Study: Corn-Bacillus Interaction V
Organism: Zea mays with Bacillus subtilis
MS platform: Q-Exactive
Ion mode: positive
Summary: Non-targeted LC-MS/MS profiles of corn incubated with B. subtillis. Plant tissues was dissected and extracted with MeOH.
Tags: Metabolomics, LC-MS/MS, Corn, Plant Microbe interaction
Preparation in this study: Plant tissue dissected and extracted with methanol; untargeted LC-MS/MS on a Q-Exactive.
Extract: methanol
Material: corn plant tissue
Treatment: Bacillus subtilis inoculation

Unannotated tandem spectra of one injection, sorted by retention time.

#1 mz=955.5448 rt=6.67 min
513.1780 : 65 | 514.1792 : 32 | 523.1745 : 28 | 551.1941 : 12 | 555.1887 : 100 | 556.1912 : 55 | 557.1896 : 18 | 572.1906 : 72 | 573.1936 : 41 | 574.1903 : 14 | 609.1979 : 14 | 627.2096 : 92 | 628.2119 : 49 | 629.2083 : 15 | 643.2185 : 14 | 644.2188 : 26 | 645.2201 : 93 | 646.2234 : 50 | 647.2260 : 15 | 677.2468 : 41 | 678.2462 : 21 | 820.6265 : 29.

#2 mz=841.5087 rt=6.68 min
81.0707 : 4 | 83.0863 : 3 | 89.0606 : 4 | 102.0685 : 3 | 109.8881 : 3 | 117.0921 : 5 | 146.0953 : 3 | 262.2570 : 11 | 324.3351 : 3 | 353.2686 : 18 | 377.2740 : 10 | 579.2943 : 5 | 591.6887 : 3 | 603.2911 : 4 | 614.4983 : 3 | 615.4962 : 100 | 616.4995 : 46 | 617.5212 : 4.

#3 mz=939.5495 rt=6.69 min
497.1819 : 19 | 498.1847 : 9 | 499.1821 : 3 | 524.1659 : 4 | 556.1961 : 100 | 557.1985 : 52 | 558.1968 : 15 | 569.2038 : 7 | 570.2053 : 4 | 587.2132 : 2 | 597.2032 : 3 | 629.2251 : 62 | 630.2277 : 36 | 631.2264 : 10 | 661.2509 : 7 | 662.2530 : 4.

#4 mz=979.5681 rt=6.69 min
91.0575 : 57 | 149.0462 : 8 | 167.0579 : 37 | 221.0866 : 13 | 225.0428 : 30 | 239.0954 : 71 | 240.0994 : 7 | 285.0135 : 18 | 299.0610 : 100 | 300.0670 : 17 | 344.9821 : 16 | 355.0688 : 36 | 359.0291 : 53 | 360.0357 : 8 | 429.0966 : 22 | 557.2136 : 13 | 558.2203 : 15 | 599.2111 : 27 | 600.2330 : 23 | 669.2719 : 16 | 701.2740 : 25 | 979.5767 : 13.

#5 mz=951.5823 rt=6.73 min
509.2589 : 14 | 526.2661 : 14 | 538.2202 : 68 | 539.2255 : 65 | 540.2294 : 18 | 553.2513 : 16 | 572.2443 : 22 | 580.2424 : 16 | 581.2490 : 15 | 597.2333 : 100 | 598.2391 : 64 | 599.2512 : 23 | 613.2663 : 31 | 641.2626 : 21 | 643.2170 : 75 | 672.2798 : 32 | 673.2886 : 32 | 674.2968 : 16 | 875.5613 : 14 | 919.5580 : 20 | 921.5120 : 32 | 951.5880 : 66.

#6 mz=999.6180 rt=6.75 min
91.0580 : 6 | 285.0141 : 4 | 299.0643 : 6 | 355.0778 : 13 | 359.0328 : 11 | 491.2116 : 5 | 500.2275 : 6 | 503.2135 : 6 | 519.2480 : 4 | 529.2236 : 25 | 551.2303 : 4 | 555.2184 : 4 | 565.2509 : 12 | 573.2227 : 12 | 574.2314 : 16 | 605.2415 : 25 | 606.2549 : 15 | 623.2509 : 100 | 624.2570 : 84 | 625.2734 : 22 | 657.2386 : 4 | 863.5061 : 6.

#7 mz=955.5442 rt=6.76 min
513.1779 : 85 | 514.1795 : 40 | 515.1790 : 14 | 523.1754 : 40 | 524.1769 : 17 | 551.1933 : 17 | 555.1885 : 100 | 556.1909 : 52 | 557.1887 : 15 | 572.1907 : 71 | 573.1938 : 46 | 574.1926 : 13 | 609.2114 : 10 | 627.2097 : 85 | 628.2130 : 48 | 629.2106 : 18 | 645.2203 : 73 | 646.2220 : 44 | 647.2358 : 10 | 677.2449 : 31 | 678.2499 : 18 | 820.6293 : 21.

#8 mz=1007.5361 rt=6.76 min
406.1927 : 2 | 497.1807 : 12 | 498.1936 : 5 | 556.1960 : 100 | 557.1989 : 52 | 558.1958 : 14 | 569.2149 : 7 | 570.2117 : 2 | 576.2031 : 2 | 607.2293 : 6 | 629.2250 : 50 | 630.2273 : 32 | 631.2243 : 9 | 661.2547 : 11 | 662.2716 : 5 | 940.5667 : 2 | 961.5526 : 2.

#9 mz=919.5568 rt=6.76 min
503.2519 : 18 | 522.2311 : 8 | 537.2581 : 19 | 538.2597 : 8 | 539.2350 : 13 | 547.2407 : 16 | 551.2684 : 77 | 552.2690 : 74 | 553.2742 : 29 | 565.2463 : 60 | 566.2592 : 19 | 597.2484 : 16 | 598.2472 : 8 | 609.2340 : 48 | 610.2544 : 24 | 623.2619 : 16 | 640.2813 : 27 | 641.2797 : 100 | 642.2841 : 34 | 643.2485 : 8 | 852.6531 : 39 | 853.6622 : 12.

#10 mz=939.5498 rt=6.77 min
497.1817 : 16 | 498.1840 : 8 | 524.1666 : 3 | 556.1960 : 100 | 557.1982 : 53 | 558.1970 : 14 | 569.2036 : 7 | 570.2067 : 4 | 587.2117 : 2 | 597.2022 : 3 | 629.2250 : 83 | 630.2275 : 48 | 631.2262 : 13 | 661.2517 : 9 | 662.2532 : 5 | 663.2468 : 3.

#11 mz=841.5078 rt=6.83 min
80.0554 : 4 | 87.0450 : 3 | 90.9773 : 3 | 95.0862 : 3 | 102.0685 : 4 | 117.0923 : 6 | 129.9892 : 5 | 133.0869 : 3 | 168.1087 : 4 | 175.1345 : 3 | 188.8619 : 3 | 226.9540 : 3 | 262.2561 : 4 | 353.2724 : 12 | 377.2708 : 5 | 429.8557 : 5 | 436.8622 : 3 | 579.2903 : 4 | 615.4969 : 100 | 616.4983 : 43 | 617.5138 : 5 | 841.5154 : 6.

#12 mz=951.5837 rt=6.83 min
480.2142 : 15 | 484.2467 : 10 | 525.2540 : 9 | 538.2209 : 60 | 539.2260 : 56 | 540.2280 : 15 | 553.2471 : 13 | 580.2311 : 14 | 581.2377 : 16 | 595.2578 : 10 | 597.2347 : 100 | 598.2387 : 53 | 599.2443 : 14 | 613.2670 : 15 | 614.2722 : 9 | 641.2606 : 18 | 672.2802 : 18 | 673.2846 : 14 | 876.5384 : 10 | 919.5549 : 12 | 920.5676 : 13 | 951.5834 : 43.

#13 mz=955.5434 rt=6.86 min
513.1774 : 100 | 514.1786 : 52 | 515.1819 : 14 | 523.1751 : 33 | 524.1772 : 23 | 551.1909 : 17 | 555.1874 : 94 | 556.1909 : 56 | 557.1892 : 15 | 572.1910 : 73 | 573.1946 : 42 | 574.2051 : 12 | 609.1985 : 18 | 627.2100 : 93 | 628.2122 : 53 | 629.2100 : 18 | 645.2198 : 83 | 646.2216 : 42 | 647.2336 : 11 | 677.2462 : 41 | 678.2453 : 24 | 820.6266 : 21.

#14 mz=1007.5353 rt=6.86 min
406.1938 : 6 | 497.1829 : 16 | 498.1986 : 6 | 556.1963 : 100 | 557.1984 : 53 | 558.1962 : 14 | 569.2134 : 3 | 570.2171 : 3 | 575.2085 : 6 | 576.2070 : 2 | 607.2293 : 7 | 629.1295 : 3 | 629.2257 : 79 | 630.2277 : 39 | 631.2276 : 18 | 651.2159 : 6 | 661.2529 : 14 | 662.2549 : 9 | 683.2399 : 2 | 939.5679 : 6 | 961.5490 : 3 | 977.5653 : 10.

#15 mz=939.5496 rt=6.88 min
497.1818 : 19 | 498.1845 : 9 | 499.1828 : 2 | 524.1660 : 3 | 556.1960 : 100 | 557.1982 : 53 | 558.1971 : 16 | 569.2036 : 6 | 570.2067 : 4 | 587.2120 : 2 | 597.2037 : 3 | 629.2251 : 77 | 630.2277 : 45 | 631.2258 : 12 | 661.2520 : 9 | 662.2551 : 5.

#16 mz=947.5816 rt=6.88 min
75.0447 : 10 | 535.2416 : 11 | 563.2404 : 15 | 577.2479 : 35 | 578.2585 : 13 | 591.2341 : 11 | 605.2532 : 18 | 621.2454 : 20 | 622.2409 : 25 | 623.2549 : 16 | 636.2540 : 27 | 637.2670 : 100 | 638.2719 : 41 | 651.2571 : 16 | 653.2726 : 14 | 669.2875 : 38 | 670.3015 : 19 | 671.2894 : 14 | 915.5634 : 30 | 916.5663 : 36 | 917.5850 : 15 | 947.5775 : 30.

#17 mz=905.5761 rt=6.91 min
91.0575 : 19 | 167.0559 : 13 | 239.0959 : 16 | 253.1337 : 23 | 299.0609 : 20 | 355.0703 : 16 | 359.0279 : 22 | 412.1650 : 16 | 429.0889 : 12 | 537.2129 : 13 | 551.2672 : 28 | 552.2598 : 12 | 553.2536 : 11 | 567.2614 : 35 | 568.2648 : 14 | 577.2472 : 18 | 578.2582 : 9 | 595.2561 : 100 | 596.2588 : 42 | 627.2838 : 29 | 628.2797 : 13 | 838.6555 : 9.

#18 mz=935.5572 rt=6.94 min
117.0923 : 9 | 492.2213 : 10 | 493.2342 : 29 | 508.2231 : 19 | 509.2262 : 26 | 510.2330 : 21 | 537.2107 : 69 | 538.2174 : 39 | 581.2529 : 24 | 582.2532 : 20 | 596.2390 : 20 | 597.2339 : 75 | 598.2475 : 23 | 612.2652 : 16 | 613.2769 : 28 | 614.2711 : 13 | 624.2372 : 25 | 625.2289 : 100 | 626.2325 : 36 | 627.2488 : 10 | 657.2637 : 10 | 658.2687 : 10.

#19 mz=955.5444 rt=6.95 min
513.1773 : 57 | 514.1788 : 36 | 523.1747 : 20 | 524.1755 : 15 | 555.1883 : 84 | 556.1900 : 43 | 557.2045 : 14 | 572.1910 : 61 | 573.1928 : 38 | 609.2072 : 13 | 627.2097 : 85 | 628.2099 : 51 | 629.2278 : 15 | 635.2473 : 18 | 645.2205 : 100 | 646.2228 : 49 | 647.2320 : 13 | 677.2463 : 39 | 678.2523 : 23 | 679.2604 : 14 | 820.6453 : 13 | 913.5601 : 14.

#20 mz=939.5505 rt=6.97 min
496.1732 : 2 | 497.1814 : 16 | 498.1837 : 7 | 499.1829 : 2 | 524.1652 : 3 | 556.1961 : 100 | 557.1984 : 53 | 558.1968 : 16 | 569.2043 : 6 | 570.2112 : 5 | 574.2022 : 2 | 585.2471 : 3 | 587.2132 : 2 | 597.2081 : 2 | 629.2255 : 57 | 630.2281 : 33 | 631.2255 : 10 | 661.2567 : 10 | 662.2581 : 6 | 939.5621 : 3.

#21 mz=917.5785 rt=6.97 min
405.2094 : 9 | 547.2430 : 11 | 548.2489 : 10 | 551.2654 : 100 | 552.2714 : 62 | 553.2842 : 14 | 563.2681 : 22 | 564.2780 : 10 | 574.2296 : 10 | 575.2368 : 10 | 577.2067 : 21 | 589.2448 : 55 | 590.2469 : 25 | 591.2439 : 11 | 592.2406 : 15 | 607.2564 : 78 | 608.2610 : 31 | 625.2758 : 14 | 639.2894 : 18 | 640.2916 : 13 | 885.5463 : 33 | 886.5541 : 28.

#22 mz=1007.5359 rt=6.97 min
497.1836 : 9 | 498.1944 : 6 | 556.1960 : 100 | 557.1981 : 52 | 558.1971 : 17 | 569.2047 : 9 | 570.2142 : 5 | 575.2067 : 6 | 597.2167 : 2 | 607.2278 : 6 | 629.2253 : 70 | 630.2286 : 49 | 631.2263 : 14 | 651.2179 : 3 | 661.2504 : 11 | 662.2665 : 8 | 663.2635 : 2 | 941.5714 : 2 | 961.5444 : 2 | 962.5447 : 2.

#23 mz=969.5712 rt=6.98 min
523.1730 : 8 | 525.1944 : 3 | 540.2136 : 11 | 541.2337 : 7 | 553.1963 : 3 | 555.1863 : 16 | 556.2013 : 7 | 568.2086 : 59 | 569.2114 : 25 | 583.2320 : 100 | 584.2338 : 41 | 585.2532 : 7 | 586.2220 : 8 | 587.2118 : 4 | 615.2676 : 12 | 627.2099 : 13 | 628.2254 : 8 | 659.2466 : 28 | 660.2469 : 13 | 661.2541 : 6 | 691.2739 : 3 | 938.5693 : 3.
